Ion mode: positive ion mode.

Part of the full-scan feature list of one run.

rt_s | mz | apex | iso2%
933 | 228.202 | 1.5e1 | -
933 | 137.968 | 1.1e1 | -
933 | 499.524 | 1.0e1 | -
933 | 562.543 | 4.3e1 | -
933 | 618.609 | 3.7e1 | -
933 | 635.643 | 3.4e1 | -
933 | 453.793 | 2.7e1 | -
933 | 523.516 | 2.1e1 | -
933 | 442.446 | 9.1e0 | -
934 | 496.490 | 2.8e1 | -
934 | 645.622 | 2.0e1 | -
934 | 535.509 | 2.0e1 | -
934 | 527.542 | 1.7e1 | -
934 | 700.668 | 1.6e1 | -
934 | 704.691 | 1.5e1 | -
934 | 620.628 | 3.8e1 | -
934 | 624.646 | 3.4e1 | -
934 | 572.527 | 2.8e1 | -
934 | 603.567 | 2.6e1 | -
934 | 662.672 | 2.6e1 | -
934 | 625.650 | 2.2e1 | -
934 | 643.598 | 2.1e1 | -
934 | 671.643 | 1.4e1 | -
935 | 524.529 | 4.4e1 | -
935 | 568.588 | 4.1e1 | -
935 | 577.553 | 2.8e1 | -
935 | 652.683 | 2.6e1 | -
935 | 541.551 | 2.0e1 | -
935 | 552.552 | 5.4e1 | -
935 | 522.510 | 4.2e1 | -
935 | 223.999 | 3.7e1 | -
935 | 647.638 | 2.3e1 | -
935 | 649.651 | 2.2e1 | -
935 | 511.510 | 1.9e1 | -
935 | 456.444 | 1.5e1 | -
935 | 623.400 | 1.5e1 | -
936 | 596.612 | 4.2e1 | -
936 | 661.635 | 2.1e1 | -
936 | 927.245 | 1.9e1 | -
936 | 684.639 | 1.8e1 | -
936 | 114.019 | 1.5e1 | -
936 | 137.973 | 1.0e1 | -
936 | 617.434 | 3.2e1 | -
936 | 583.606 | 2.3e1 | -
936 | 506.486 | 2.2e1 | -
936 | 645.613 | 2.0e1 | -
936 | 715.201 | 1.9e1 | -
936 | 185.989 | 1.5e1 | -
936 | 633.417 | 1.4e1 | -
936 | 391.291 | 1.4e1 | -
937 | 510.503 | 3.9e1 | -
937 | 674.656 | 2.6e1 | -
937 | 712.670 | 2.0e1 | -
937 | 651.665 | 2.0e1 | -
937 | 615.570 | 1.8e1 | -
937 | 521.497 | 1.6e1 | -
937 | 103.960 | 1.3e1 | -
937 | 606.602 | 5.0e1 | -
937 | 584.524 | 2.1e1 | -
938 | 588.564 | 4.7e1 | -
938 | 644.624 | 3.3e1 | -
938 | 593.592 | 3.3e1 | -
938 | 507.287 | 2.3e1 | -
938 | 680.728 | 1.9e1 | -
938 | 686.667 | 1.9e1 | -
938 | 136.025 | 1.2e1 | -
938 | 648.650 | 3.9e1 | -
938 | 577.567 | 3.8e1 | -
938 | 602.580 | 3.5e1 | -
938 | 637.655 | 2.5e1 | -
938 | 689.673 | 1.3e1 | -
938 | 457.350 | 1.0e1 | -
939 | 596.622 | 4.9e1 | -
939 | 592.599 | 4.9e1 | -
939 | 536.521 | 4.4e1 | -
939 | 595.602 | 2.8e1 | -
939 | 498.512 | 2.7e1 | -
939 | 480.463 | 1.6e1 | -
939 | 340.354 | 1.4e1 | -
939 | 429.327 | 1.3e1 | -
939 | 669.582 | 1.3e1 | -
939 | 730.732 | 1.2e1 | -
939 | 754.690 | 9.1e0 | -
939 | 610.633 | 4.1e1 | -
939 | 549.521 | 2.7e1 | -
939 | 617.587 | 2.5e1 | -
939 | 571.503 | 1.7e1 | -
939 | 401.293 | 1.4e1 | -
939 | 117.967 | 1.2e1 | -
939 | 505.453 | 1.1e1 | -
940 | 636.654 | 4.9e1 | -
940 | 540.555 | 4.7e1 | -
940 | 186.987 | 4.4e1 | -
940 | 145.962 | 4.2e1 | -
940 | 603.577 | 2.9e1 | -
940 | 567.577 | 2.8e1 | -
940 | 716.709 | 2.5e1 | -
940 | 558.513 | 2.2e1 | -
940 | 665.685 | 2.2e1 | -
940 | 587.538 | 2.2e1 | -
